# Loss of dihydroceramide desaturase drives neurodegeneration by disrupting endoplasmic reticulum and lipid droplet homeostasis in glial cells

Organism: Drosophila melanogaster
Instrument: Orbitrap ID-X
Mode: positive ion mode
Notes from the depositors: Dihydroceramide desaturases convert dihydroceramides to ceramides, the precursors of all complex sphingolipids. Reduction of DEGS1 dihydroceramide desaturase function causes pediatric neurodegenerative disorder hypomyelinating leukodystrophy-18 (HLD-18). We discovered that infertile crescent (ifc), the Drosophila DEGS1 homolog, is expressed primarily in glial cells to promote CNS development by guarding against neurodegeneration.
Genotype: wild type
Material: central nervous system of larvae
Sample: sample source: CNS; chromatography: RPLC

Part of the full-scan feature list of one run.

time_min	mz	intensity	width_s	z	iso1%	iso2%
14.53	904.590	4.5e4	5	-	-	-
14.53	512.504	6.4e4	23	-	-	-
14.53	1186.780	5.5e4	7	1	69	-
14.55	1289.944	4.6e4	6	-	-	-
14.56	711.476	2.4e5	10	-	-	-
14.56	886.436	1.3e5	10	1	38	-
14.56	645.476	1.0e5	9	1	35	-
14.57	817.432	4.1e4	7	-	-	-
14.58	645.978	1.1e5	7	-	-	-
14.58	616.463	7.4e4	131	-	-	-
14.58	470.420	5.5e4	10	-	-	-
14.58	636.520	4.9e4	4	1	40	-
14.58	608.489	4.3e4	4	-	-	-
14.58	980.594	3.9e4	7	-	-	-
14.59	418.881	1.1e5	7	-	-	-
14.59	930.401	4.8e4	9	-	-	-
14.59	434.846	4.0e4	6	-	-	-
14.60	504.445	1.2e5	5	1	33	-
14.60	572.863	4.4e4	6	-	-	-
14.60	532.476	4.0e4	3	-	-	-
14.61	459.387	3.2e5	6	-	-	-
14.61	576.449	2.4e5	2	-	-	-
14.61	546.491	2.2e5	4	1	33	-
14.61	560.507	1.5e5	4	1	33	-
14.61	908.419	7.6e4	10	1	43	-
14.61	462.845	5.0e4	5	-	-	-
14.62	460.390	1.1e5	5	-	-	-
14.62	788.479	4.8e4	16	-	-	-
14.62	1255.840	4.1e4	3	-	-	-
14.62	804.489	4.0e4	5	-	-	-
14.63	733.458	9.4e4	10	-	-	-
14.63	1376.976	5.7e4	1	-	-	-
14.63	744.453	4.8e4	2	-	-	-
14.63	496.421	4.5e4	8	-	-	-
14.63	476.306	4.2e4	2	-	-	-
14.63	755.608	4.1e4	3	-	-	-
14.64	1227.810	2.2e5	5	-	-	-
14.64	714.506	8.3e4	3	-	-	-
14.64	927.299	7.2e4	4	-	-	-
14.64	880.620	6.2e4	2	-	-	-
14.64	989.787	6.1e4	2	-	-	-
14.64	657.473	5.9e4	3	-	-	-
14.64	440.358	5.6e4	15	-	-	-
14.66	618.537	3.1e5	5	-	-	-
14.66	1105.845	2.9e5	6	-	-	-
14.66	577.441	2.8e5	9	-	-	-
14.66	618.482	2.8e5	6	-	-	-
14.66	532.434	2.7e5	3	-	-	-
14.66	632.555	2.6e5	4	-	-	-
14.66	576.490	2.5e5	3	-	-	-
14.66	766.523	2.4e5	4	1	50	-
14.66	638.367	2.1e5	6	-	-	-
14.66	556.389	1.9e5	8	-	-	-
14.66	1218.891	1.7e5	4	1	96	-
14.66	645.523	1.6e5	3	1	47	66
14.66	745.319	1.1e5	5	-	-	-
14.66	572.437	9.0e4	3	-	-	-
14.67	1081.837	2.9e5	4	-	-	-
14.67	751.335	2.4e5	7	1	56	-
14.67	1226.807	2.1e5	5	-	-	-
14.67	1066.813	1.6e5	5	-	-	-
14.67	729.354	1.5e5	6	-	-	-
14.67	607.496	1.2e5	5	-	-	-
14.67	773.318	1.1e5	5	-	-	-
14.67	1228.813	8.7e4	4	-	-	-
14.67	611.348	6.9e4	8	-	-	-
14.67	767.301	5.9e4	6	-	-	-
14.69	571.361	1.7e5	6	1	51	-
14.69	622.515	1.5e5	8	-	-	-
14.69	556.400	1.2e5	5	-	-	-
14.69	683.348	9.5e4	7	-	-	-
14.69	641.492	9.4e4	6	-	-	-
14.69	768.598	2.6e5	4	1	37	-
14.69	562.450	2.0e5	3	-	-	-
14.69	615.360	1.9e5	6	-	-	-
14.69	636.530	1.9e5	3	-	-	-
14.69	273.188	1.2e5	4	-	-	-
14.69	748.541	9.3e4	4	-	-	-
14.69	1082.840	8.7e4	4	-	-	-
14.69	873.632	7.1e4	5	-	-	-
14.70	647.547	2.6e5	7	-	-	-
14.70	513.397	2.1e5	7	1	38	-
14.70	621.377	1.1e5	7	-	-	-
14.70	662.475	1.1e5	5	-	-	-
14.70	346.213	1.1e5	5	-	-	-
14.70	1102.766	9.8e4	3	-	-	-
14.70	1088.796	9.6e4	4	-	-	-
14.70	888.652	6.5e4	3	-	-	-
14.70	513.387	4.7e4	3	-	-	-
14.70	591.485	2.3e5	8	1	32	-
14.70	574.450	9.2e4	5	-	-	-
14.70	363.220	7.7e4	6	-	-	-
14.71	1338.908	9.3e4	5	1	91	-
14.71	660.560	4.7e4	2	-	-	-
14.73	632.558	1.6e5	3	-	-	-
14.73	1006.456	1.0e5	3	-	-	-
14.73	955.503	8.9e4	5	-	-	-
14.73	1287.957	7.5e4	4	-	-	-
14.73	352.935	5.3e4	25	-	-	-
14.73	830.492	2.2e5	6	1	44	-
14.73	602.482	7.1e4	8	-	-	-
14.73	438.379	5.5e4	7	-	-	-
14.74	576.507	2.0e5	5	-	-	-
14.74	618.482	1.8e5	2	-	-	-
14.74	962.491	1.4e5	7	1	43	-
14.74	332.331	1.4e5	7	-	-	-
14.74	304.300	8.0e4	7	-	-	-
14.74	780.542	6.3e4	4	-	-	-
14.74	646.528	5.8e4	3	-	-	-
14.74	452.395	5.3e4	3	-	-	-
14.74	253.239	5.0e4	2	-	-	-
14.74	226.180	4.8e4	3	-	-	-
14.75	704.546	8.2e4	4	1	62	-
14.75	576.421	6.3e4	2	-	-	-
14.75	846.458	6.2e4	3	-	-	-
14.75	831.585	3.0e5	7	1	50	-
14.75	769.499	1.8e5	3	-	-	-
14.75	792.573	1.2e5	5	1	77	-
14.75	698.499	1.2e5	6	1	53	-
14.75	984.473	1.1e5	6	1	59	-
14.75	887.648	9.6e4	6	-	-	-
14.75	874.636	7.1e4	3	-	-	-
14.75	863.513	6.3e4	5	-	-	-
14.75	824.476	6.2e4	5	-	-	-
14.75	760.463	5.2e4	2	-	-	-
14.75	440.358	4.9e4	4	-	-	-
14.76	726.530	1.7e5	6	1	66	-
14.76	747.517	1.6e5	6	1	56	-
14.77	1154.749	7.9e4	4	1	86	-
14.77	768.577	7.8e4	4	-	-	-
14.77	760.512	5.3e4	4	-	-	-
14.77	698.556	1.2e5	4	-	-	-
14.77	679.538	7.5e4	5	-	-	-
14.77	377.320	6.5e4	1	-	-	-
14.77	395.331	6.3e4	4	-	-	-
14.77	496.421	3.9e4	2	-	-	-
14.78	786.581	6.2e4	2	-	-	-
14.78	1095.832	4.9e4	3	-	-	-
14.78	647.539	4.4e4	2	-	-	-
14.78	881.584	8.0e4	5	-	-	-
14.80	379.336	2.3e5	5	-	-	-
14.80	602.522	2.2e5	6	-	-	-
14.80	906.606	2.2e5	5	1	51	18
14.80	380.339	1.0e5	4	-	-	-
14.80	610.577	9.7e4	8	-	-	-
14.80	905.512	8.2e4	4	1	51	-
14.80	590.445	7.1e4	5	-	-	-
14.80	835.476	5.2e4	5	-	-	-
14.80	760.632	4.4e4	3	-	-	-
14.80	876.532	4.2e4	3	-	-	-
14.80	890.532	4.0e4	4	-	-	-
14.81	883.531	2.1e5	6	1	73	19
14.81	1099.784	1.6e5	5	1	78	30
14.81	518.493	1.4e5	4	1	47	-
14.81	460.269	1.3e5	13	1	36	-
14.81	1110.824	9.2e4	3	1	75	-
14.81	500.483	8.5e4	3	1	33	-
14.81	806.558	7.4e4	13	-	-	-
14.81	1122.860	5.9e4	4	1	86	-
14.81	1094.828	5.9e4	4	-	-	-
14.81	1077.802	5.2e4	4	-	-	-
14.81	1226.807	4.7e4	3	1	115	-
14.81	1255.842	4.7e4	4	-	-	-
14.81	1059.493	4.4e4	2	-	-	-
14.81	1318.015	4.4e4	3	1	46	-
14.81	901.422	4.4e4	3	-	-	-
14.81	360.362	4.3e4	3	-	-	-
14.81	1445.031	4.0e4	3	-	-	-
14.81	703.476	1.5e5	4	1	51	-
14.81	1115.779	9.9e4	3	1	83	23
14.81	857.458	9.2e4	5	1	57	-
14.81	606.476	8.5e4	3	1	46	-
14.81	746.617	5.8e4	4	1	38	-
14.81	417.330	4.3e4	2	-	-	-
14.81	869.674	4.2e4	11	-	-	-
14.81	1471.054	4.1e4	3	-	-	-
14.81	393.315	3.8e4	4	-	-	-
14.83	594.456	2.6e5	5	1	44	-
14.83	620.492	2.1e5	5	1	45	-
14.83	1373.011	1.0e5	5	1	86	-
14.83	606.459	6.5e4	5	-	-	-
14.83	1254.838	5.6e4	4	-	-	-
14.83	879.440	3.9e4	6	-	-	-
14.85	745.557	2.8e5	13	1	28	8
14.85	605.456	1.9e5	5	-	-	-
14.85	956.416	8.5e4	7	-	-	-
14.85	531.351	4.9e4	11	-	-	-
14.86	573.488	2.4e5	6	1	41	-
14.86	815.627	1.6e5	6	1	51	11
14.86	890.471	1.6e5	6	-	-	-
14.86	801.612	1.6e5	6	1	59	18
14.86	843.448	8.9e4	7	-	-	-
14.86	1430.013	8.2e4	4	1	34	-
14.86	1449.988	7.7e4	3	-	-	-
14.86	928.419	6.0e4	5	-	-	-
14.86	752.462	5.5e4	8	-	-	-
14.86	664.464	5.3e4	4	1	26	-
14.86	827.610	5.0e4	5	-	-	-
14.88	1428.006	2.1e5	4	1	81	-
14.88	912.453	2.1e5	6	1	48	-
14.88	934.434	1.4e5	6	-	-	-
14.88	1496.068	8.2e4	7	1	110	53
14.88	826.607	7.8e4	8	-	-	-
14.88	1450.991	7.8e4	3	1	57	-
14.88	891.474	7.7e4	6	1	32	-
14.88	798.459	6.7e4	6	1	32	-
14.88	1088.416	5.6e4	4	-	-	-
14.88	820.441	5.6e4	6	1	41	-
14.88	826.458	5.5e4	5	-	-	-
14.88	821.466	4.6e4	5	1	50	-
14.88	1138.755	4.4e4	5	1	74	-
14.88	1166.785	4.3e4	5	1	62	-
14.88	816.429	4.3e4	2	-	-	-
14.88	403.233	4.2e4	7	-	-	-
14.88	950.400	4.2e4	7	1	41	-
14.88	844.451	4.1e4	7	-	-	-
14.88	840.622	6.9e4	7	1	77	-
14.90	978.398	5.3e4	7	1	37	-
14.90	935.438	5.1e4	8	1	40	-
14.90	957.420	4.9e4	6	-	-	-
14.90	890.532	3.9e4	7	-	-	-
14.93	980.515	1.3e5	6	1	48	18
14.93	872.539	6.1e4	7	-	-	-
14.93	724.506	5.8e4	17	-	-	-
14.93	782.612	5.7e4	6	-	-	-
14.93	820.525	4.2e4	8	1	58	-
14.94	470.420	5.9e4	19	-	-	-
14.94	1024.479	3.8e4	5	-	-	-
14.94	889.529	8.3e4	7	-	-	-
14.94	782.603	4.8e4	3	-	-	-
14.96	790.559	1.7e5	5	1	56	-
14.96	517.903	1.3e5	6	2	77	-
14.96	1002.497	7.0e4	8	-	-	-
14.96	795.514	5.0e4	5	-	-	-
14.96	1034.797	1.2e5	8	1	71	24
14.96	1061.808	6.1e4	2	-	-	-
14.96	572.863	4.1e4	10	-	-	-
14.96	1084.793	4.0e4	2	-	-	-
14.98	220.935	2.0e5	19	-	-	-
14.98	766.523	1.2e5	6	1	46	21
14.98	327.895	5.9e4	11	-	-	-
14.98	264.899	5.4e4	9	-	-	-
14.98	810.516	5.2e4	6	-	-	-
14.98	594.845	3.9e4	10	-	-	-
14.98	418.881	1.2e5	11	-	-	-
14.98	374.917	5.0e4	11	-	-	-
14.99	831.586	8.0e4	7	1	58	30
14.99	789.537	4.4e4	6	-	-	-
14.99	808.510	3.1e5	6	-	-	-
15.01	242.917	1.4e5	11	-	-	-
15.01	830.492	1.3e5	6	1	51	-
15.01	794.614	8.3e4	6	1	60	-
15.01	984.473	6.6e4	6	-	-	-
15.01	255.945	6.4e4	19	-	-	-
15.01	809.513	1.7e5	6	-	-	-
15.01	676.491	1.2e5	7	1	43	9
15.01	396.899	1.2e5	12	-	-	-
15.01	440.863	8.8e4	10	-	-	-
15.01	752.604	7.6e4	5	1	51	16
15.01	462.845	6.5e4	7	-	-	-
15.01	1006.455	5.3e4	6	1	50	-
15.01	824.476	4.3e4	6	1	49	-
15.01	434.846	4.3e4	13	-	-	-
15.01	282.906	3.8e4	12	-	-	-
15.06	422.399	1.0e5	7	1	30	-
15.06	774.528	7.4e4	8	-	-	-
15.06	844.451	5.8e4	10	1	30	-
15.06	978.398	5.7e4	9	-	-	-
15.07	956.416	1.2e5	10	1	50	-
15.07	714.538	4.3e4	2	-	-	-
15.07	972.383	4.1e4	8	-	-	-
15.07	1110.397	4.5e4	8	1	70	-
15.08	934.434	2.3e5	8	1	40	13
15.08	843.448	1.3e5	10	-	-	-
15.08	928.419	8.8e4	8	-	-	-
15.08	950.400	7.8e4	8	1	46	-
15.08	1061.807	7.5e4	3	1	52	-
15.08	775.531	4.9e4	5	-	-	-
15.08	1132.379	4.4e4	4	1	32	-
15.09	760.477	6.9e4	8	-	-	-
15.09	1088.416	4.7e4	8	1	75	-
15.11	759.564	1.7e5	7	1	53	-
15.11	1471.969	1.1e5	5	1	102	50
15.11	1450.487	5.5e4	3	-	-	-
15.11	715.540	5.4e4	7	-	-	-
15.11	709.548	4.2e4	5	-	-	-
15.11	913.456	1.7e5	8	1	29	-
15.11	752.462	1.5e5	6	1	48	13
15.11	718.519	1.1e5	5	-	-	-
15.11	750.575	8.8e4	3	1	40	-
15.11	758.544	8.6e4	3	1	41	-
15.11	728.520	8.0e4	7	-	-	-
15.11	787.596	7.5e4	6	1	44	-
15.11	803.618	7.0e4	5	1	33	-
15.11	815.449	7.0e4	8	-	-	-
15.11	1192.209	5.9e4	3	2	82	-
15.11	826.606	5.7e4	4	1	50	-
15.11	764.591	5.7e4	3	1	55	-
15.11	1420.036	5.1e4	5	1	88	-
15.11	837.431	4.4e4	9	1	58	-
15.11	1181.219	4.0e4	4	2	112	-
15.12	890.470	2.7e5	7	1	45	17
15.12	654.530	1.5e5	5	-	-	-
15.12	798.459	1.2e5	7	1	51	-
15.12	1211.687	4.6e4	2	-	-	-
15.12	840.622	4.5e4	5	1	51	-
15.12	935.528	4.3e4	7	1	40	-
15.13	759.474	3.0e5	8	-	-	-
15.13	802.615	2.6e5	7	-	-	-
15.13	574.491	2.6e5	5	1	31	-
15.13	708.545	2.1e5	7	-	-	-
15.13	660.519	9.8e4	5	-	-	-
15.13	826.458	9.6e4	7	1	37	-
15.13	821.466	8.1e4	9	-	-	-
15.13	688.551	6.7e4	6	-	-	-
15.13	772.559	6.3e4	5	-	-	-
15.13	739.498	5.7e4	7	-	-	-
15.13	1493.950	5.4e4	5	1	89	37
15.13	774.444	5.1e4	8	-	-	-
15.13	1451.491	5.0e4	3	-	-	-
15.13	515.367	4.9e4	3	-	-	-
15.13	1090.731	4.1e4	5	-	-	-
15.13	683.565	3.9e4	6	-	-	-
15.13	761.571	3.9e4	4	-	-	-
15.14	820.441	1.1e5	8	1	46	-
15.14	718.582	6.4e4	5	-	-	-
15.14	655.534	5.7e4	5	1	24	-
15.14	714.458	5.1e4	4	-	-	-
15.14	1106.782	3.9e4	6	-	-	-
15.16	740.561	4.7e4	3	-	-	-
15.16	682.561	4.6e4	5	-	-	-
15.16	490.462	2.6e5	5	1	37	5
15.16	1454.020	1.9e5	5	1	80	46
15.17	1476.002	6.9e4	5	1	92	41
15.17	645.476	5.8e4	6	2	79	-
15.20	502.316	4.3e4	17	-	-	-
15.22	928.560	1.8e5	6	-	-	-
15.22	396.899	8.8e4	7	-	-	-
15.22	942.576	6.0e4	6	-	-	-
15.22	327.895	5.2e4	5	-	-	-
15.22	930.563	4.8e4	6	1	52	-
15.23	242.917	1.1e5	8	-	-	-
15.23	718.228	9.8e4	5	-	-	-
15.23	418.881	8.8e4	6	-	-	-
15.23	440.863	6.8e4	6	-	-	-
15.23	943.578	4.7e4	7	-	-	-
15.24	886.513	1.8e5	7	1	60	24
15.24	929.563	1.4e5	6	-	-	-
15.24	744.260	8.3e4	5	-	-	-
15.24	859.484	6.3e4	8	1	43	-
15.24	746.259	3.9e4	4	-	-	-
15.24	264.899	3.8e4	6	-	-	-
15.26	716.229	2.6e5	5	1	59	-
15.26	739.525	1.6e5	4	-	-	-
15.26	858.482	1.2e5	9	-	-	-
15.26	869.464	7.1e4	8	1	50	-
15.26	858.666	5.1e4	6	-	-	-
15.26	745.261	4.9e4	6	-	-	-
15.26	914.544	4.2e4	7	1	83	-
15.27	784.486	3.1e5	12	1	46	15
15.27	754.561	2.4e5	4	1	47	-
15.27	725.510	1.3e5	4	1	37	-
15.27	681.472	1.1e5	5	-	-	-
15.27	982.432	7.5e4	8	-	-	-
15.27	719.227	5.1e4	5	1	38	-
15.27	846.456	4.7e4	10	-	-	-
15.27	732.585	1.0e5	3	-	-	-
15.27	740.557	4.1e4	3	-	-	-
15.28	938.468	1.5e5	11	1	50	-
15.28	960.450	1.0e5	10	1	49	22
15.28	852.474	4.4e4	10	1	46	-
15.29	916.486	1.1e5	11	-	-	-
15.29	682.476	5.3e4	4	-	-	-
15.29	764.511	1.2e5	9	-	-	-
15.29	778.477	7.0e4	7	-	-	-
15.29	785.580	6.3e4	5	-	-	-
15.29	1413.017	5.9e4	5	-	-	-
15.29	824.475	5.6e4	11	-	-	-
15.29	983.435	5.3e4	7	-	-	-
15.30	599.503	1.7e5	7	1	42	11
15.30	828.630	7.8e4	8	-	-	-
15.32	841.643	1.4e5	7	1	56	-
15.32	736.565	2.0e5	6	-	-	-
15.32	827.627	1.7e5	7	-	-	-
15.32	1480.036	1.4e5	5	1	112	50
15.32	837.548	1.4e5	7	1	53	-
15.32	816.506	1.4e5	8	1	59	-
15.32	1124.793	1.4e5	2	1	29	-
15.32	1494.049	1.3e5	5	1	137	55
15.32	908.517	1.3e5	7	-	-	-
15.32	823.526	1.1e5	6	1	27	-
15.32	813.497	6.6e4	6	-	-	-
15.32	917.489	6.0e4	7	-	-	-
15.32	862.589	5.9e4	7	-	-	-
15.32	1414.021	5.6e4	5	-	-	-
15.32	515.366	4.9e4	3	-	-	-
15.32	860.534	4.2e4	10	1	44	-
15.32	924.648	4.2e4	5	-	-	-
15.32	624.593	4.0e4	2	-	-	-
15.32	835.680	4.0e4	7	-	-	-
